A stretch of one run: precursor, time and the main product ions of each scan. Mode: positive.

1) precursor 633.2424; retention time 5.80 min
Mass: 83.061; 106.999; 201.102; 297.094; 307.112; 319.145; 333.128; 615.229; 633.239
relative abundance: 14; 18; 100; 46; 14; 20; 5; 13; 6

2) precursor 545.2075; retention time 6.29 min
Mass: 114.038; 128.053; 160.043; 177.104; 353.117
relative abundance: 5; 21; 48; 10; 100

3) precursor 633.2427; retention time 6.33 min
Mass: 83.061; 106.998; 148.043; 180.016; 201.102; 297.094; 307.111; 319.145; 615.230; 633.238
relative abundance: 11; 20; 5; 15; 100; 56; 9; 21; 17; 9

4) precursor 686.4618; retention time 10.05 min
Mass: 191.143; 215.143; 233.154; 299.201; 317.211; 318.215; 335.221; 336.225
relative abundance: 5; 5; 19; 19; 49; 10; 100; 21

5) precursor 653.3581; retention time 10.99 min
Mass: 91.054; 172.076; 264.138; 290.118; 316.133; 372.196; 400.191; 482.268; 500.279; 518.289
relative abundance: 12; 100; 15; 78; 25; 17; 70; 37; 33; 22

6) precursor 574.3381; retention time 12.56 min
Mass: 149.024; 205.087; 279.159
relative abundance: 100; 36; 39

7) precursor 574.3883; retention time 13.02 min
Mass: 104.107; 125.000; 184.074; 574.384
relative abundance: 48; 11; 100; 54

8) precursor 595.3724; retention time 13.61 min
Mass: 105.070; 133.086; 595.372
relative abundance: 100; 11; 30

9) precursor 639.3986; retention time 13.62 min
Mass: 105.070; 133.086; 578.853; 639.396
relative abundance: 100; 13; 5; 48

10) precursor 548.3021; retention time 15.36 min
Mass: 119.086; 133.065; 263.129; 531.272
relative abundance: 100; 13; 7; 16

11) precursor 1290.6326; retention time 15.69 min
Mass: 637.305; 654.331; 1273.600; 1290.627
relative abundance: 100; 26; 9; 35

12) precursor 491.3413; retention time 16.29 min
Mass: 250.063; 306.126; 362.189; 418.251; 474.314
relative abundance: 36; 92; 100; 17; 95

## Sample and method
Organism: Mus musculus
Mass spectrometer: impact II
Preparation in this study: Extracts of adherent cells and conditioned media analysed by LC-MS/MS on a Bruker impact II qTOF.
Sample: time: 24 h post exposure; strain: RAW264.7; dose: MOI 20; treatment: exposed to B. thailandensis; material: conditioned medium
Data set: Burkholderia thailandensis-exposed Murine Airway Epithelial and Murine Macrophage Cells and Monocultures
